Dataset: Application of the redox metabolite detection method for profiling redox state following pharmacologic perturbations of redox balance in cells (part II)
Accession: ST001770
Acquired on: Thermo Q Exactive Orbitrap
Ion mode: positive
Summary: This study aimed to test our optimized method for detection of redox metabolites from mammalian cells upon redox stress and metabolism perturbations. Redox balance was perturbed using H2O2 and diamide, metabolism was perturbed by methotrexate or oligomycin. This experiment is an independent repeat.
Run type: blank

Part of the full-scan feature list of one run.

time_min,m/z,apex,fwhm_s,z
8.59,371.315,2.5e4,20,-
8.59,223.180,2.5e4,9,-
8.59,179.997,2.3e4,9,-
8.59,146.081,1.9e4,9,-
8.63,213.159,3.7e4,31,-
8.63,223.063,3.6e4,26,-
8.63,280.104,3.3e4,24,-
8.63,135.080,3.0e4,11,-
8.63,100.039,3.0e4,33,-
8.63,115.964,2.8e4,22,-
8.63,191.127,2.7e4,11,-
8.63,188.091,2.5e4,15,-
8.63,209.165,2.4e4,11,-
8.63,91.054,2.2e4,13,-
8.63,429.278,2.1e4,9,-
8.66,270.022,3.2e4,20,-
8.66,186.145,2.4e4,11,-
8.70,415.041,3.3e4,9,-
8.70,136.076,2.8e4,22,-
8.70,229.199,2.8e4,17,-
8.70,215.157,2.8e4,28,-
8.74,360.361,3.9e4,52,-
8.74,132.065,3.9e4,103,-
8.74,394.351,3.7e4,24,-
8.74,318.901,3.7e4,31,-
8.74,126.055,3.2e4,20,-
8.74,492.404,3.0e4,26,-
8.74,185.117,2.9e4,13,-
8.74,113.059,2.9e4,11,-
8.74,465.375,2.8e4,13,-
8.74,297.241,2.7e4,11,-
8.74,123.080,2.6e4,11,-
8.74,416.869,2.5e4,20,-
8.74,708.484,2.5e4,11,-
8.74,212.212,2.4e4,9,-
8.74,294.227,2.4e4,13,-
8.74,129.066,2.0e4,9,-
8.77,170.117,3.8e4,26,-
8.77,388.253,2.9e4,13,-
8.77,342.299,2.9e4,9,-
8.77,332.998,2.7e4,11,-
8.77,228.122,2.6e4,31,-
8.77,221.023,2.3e4,9,-
8.77,213.123,2.0e4,9,-
8.77,752.512,1.9e4,9,-
8.81,471.104,2.8e4,9,-
8.81,194.154,2.2e4,22,-
8.81,201.159,2.1e4,11,-
8.85,214.180,3.9e4,17,-
8.85,203.006,3.1e4,15,-
8.85,227.183,2.4e4,9,-
8.85,410.184,2.2e4,9,-
8.88,113.115,3.1e4,28,-
8.88,174.992,2.9e4,13,-
8.88,185.165,2.5e4,22,-
8.92,233.174,2.5e4,11,-
8.92,341.269,2.1e4,9,-
8.96,357.282,3.6e4,24,-
8.96,156.077,3.5e4,46,-
8.96,114.955,3.2e4,31,-
8.96,144.065,3.1e4,28,-
8.96,143.039,2.9e4,28,-
8.96,218.895,2.2e4,13,-
8.99,200.164,3.8e4,20,-
8.99,89.060,3.6e4,24,-
8.99,336.104,3.2e4,17,-
8.99,102.091,3.1e4,33,-
8.99,178.035,3.1e4,39,-
8.99,252.123,2.9e4,9,-
8.99,232.169,2.6e4,13,-
8.99,332.005,2.5e4,9,-
9.03,318.901,3.9e4,17,-
9.03,155.118,3.4e4,15,-
9.03,83.014,3.3e4,9,-
9.03,225.196,3.3e4,22,-
9.03,185.117,3.1e4,28,-
9.03,362.022,2.9e4,13,-
9.03,157.097,2.5e4,9,-
9.03,183.138,2.5e4,11,-
9.03,198.123,2.4e4,13,-
9.03,130.086,2.0e4,13,-
9.07,203.955,3.9e4,28,-
9.07,292.003,3.6e4,17,-
9.07,403.304,3.0e4,61,-
9.07,291.068,2.9e4,9,-
9.07,167.154,2.5e4,15,-
9.07,201.159,2.3e4,11,-
9.07,275.175,2.1e4,17,-
9.10,663.451,4.0e4,212,-
9.10,460.268,3.8e4,37,-
9.10,185.153,3.4e4,28,-
9.10,136.076,3.3e4,11,-
9.10,356.941,3.2e4,9,-
9.10,158.081,3.0e4,17,-
9.10,550.216,3.0e4,42,-
9.10,128.070,2.8e4,15,-
9.10,465.375,2.8e4,33,-
9.10,113.060,2.7e4,22,-
9.10,273.253,2.6e4,33,-
9.10,271.056,2.5e4,9,-
9.10,352.320,2.3e4,11,-
9.10,162.099,2.0e4,9,-
9.14,240.180,3.5e4,11,-
9.14,272.258,2.9e4,24,-
9.14,297.242,2.9e4,17,-
9.14,190.050,2.7e4,11,-
9.14,302.924,2.6e4,11,-
9.14,222.952,2.3e4,9,-
9.17,374.856,3.8e4,28,-
9.17,350.898,3.5e4,55,-
9.17,126.055,2.9e4,24,-
9.17,215.094,2.5e4,13,-
9.17,286.212,2.5e4,9,-
9.21,445.119,3.6e4,61,-
9.21,135.080,3.0e4,20,-
9.21,130.933,2.7e4,20,-
9.21,236.953,2.1e4,11,-
9.21,256.058,2.1e4,11,-
9.25,177.091,3.8e4,11,-
9.25,147.091,3.1e4,63,-
9.25,336.104,3.1e4,9,-
9.25,157.122,2.9e4,17,-
9.25,127.075,2.9e4,9,-
9.25,211.107,2.9e4,13,-
9.25,121.958,2.5e4,9,-
9.25,157.097,2.4e4,9,-
9.25,123.080,2.2e4,15,-
9.28,186.149,3.0e4,15,-
9.28,416.372,2.6e4,9,-
9.28,612.180,2.5e4,11,-
9.28,130.086,2.3e4,9,-
9.28,195.138,2.2e4,9,-
9.32,132.065,3.8e4,46,-
9.32,758.218,3.4e4,22,-
9.32,214.180,3.1e4,13,-
9.32,224.164,3.0e4,15,-
9.32,188.091,2.8e4,11,-
9.32,252.143,2.6e4,15,-
9.32,143.154,2.5e4,13,-
9.32,185.165,2.2e4,11,-
9.36,215.157,3.5e4,17,-
9.36,350.325,3.1e4,15,-
9.36,252.123,2.8e4,13,-
9.36,352.320,2.8e4,13,-
9.36,163.111,2.7e4,11,-
9.36,111.117,2.6e4,13,-
9.36,217.106,2.5e4,17,-
9.36,570.455,2.0e4,9,-
9.36,176.091,2.0e4,11,-
9.39,526.430,3.8e4,28,-
9.39,194.140,3.7e4,26,-
9.39,142.086,3.5e4,66,-
9.39,153.127,3.5e4,52,-
9.39,157.170,3.1e4,74,-
9.39,156.990,2.9e4,15,-
9.39,84.081,2.8e4,28,-
9.39,492.403,2.7e4,11,-
9.39,253.964,2.2e4,9,-
9.43,203.006,3.5e4,68,-
9.43,229.199,3.3e4,11,-
9.43,89.060,3.1e4,9,-
9.43,227.183,2.7e4,20,-
9.43,182.190,2.6e4,11,-
9.43,180.102,2.4e4,11,-
9.47,128.107,4.1e4,135,-
9.47,153.091,4.0e4,182,-
9.47,174.992,3.5e4,55,-
9.47,336.104,2.9e4,20,-
9.47,285.181,2.9e4,11,-
9.47,139.075,2.6e4,17,-
9.47,113.060,2.5e4,13,-
9.50,212.084,4.2e4,9,-
9.50,268.103,4.0e4,120,-
9.50,147.171,3.5e4,9,-
9.50,550.216,3.1e4,20,-
9.50,304.175,3.1e4,33,-
9.50,371.314,2.5e4,22,-
9.54,183.101,3.7e4,70,-
9.54,357.282,3.5e4,77,-
9.54,204.226,3.4e4,107,-
9.54,236.112,3.3e4,35,-
9.54,127.075,3.3e4,9,-
9.54,612.180,3.1e4,9,-
9.54,236.953,2.9e4,13,-
9.54,229.235,2.7e4,13,-
9.54,183.138,2.4e4,11,-
9.57,207.174,3.3e4,11,-
9.57,235.080,3.0e4,17,-
9.57,272.257,2.2e4,11,-
9.61,200.164,4.0e4,35,-
9.61,122.970,3.1e4,24,-
9.61,190.050,2.8e4,13,-
9.61,252.122,2.8e4,11,-
9.61,195.138,2.6e4,11,-
9.65,438.378,4.2e4,17,-
9.65,215.157,3.8e4,118,-
9.65,170.117,3.7e4,37,-
9.65,460.268,3.6e4,20,-
9.65,204.087,3.5e4,20,-
9.65,181.122,3.3e4,39,-
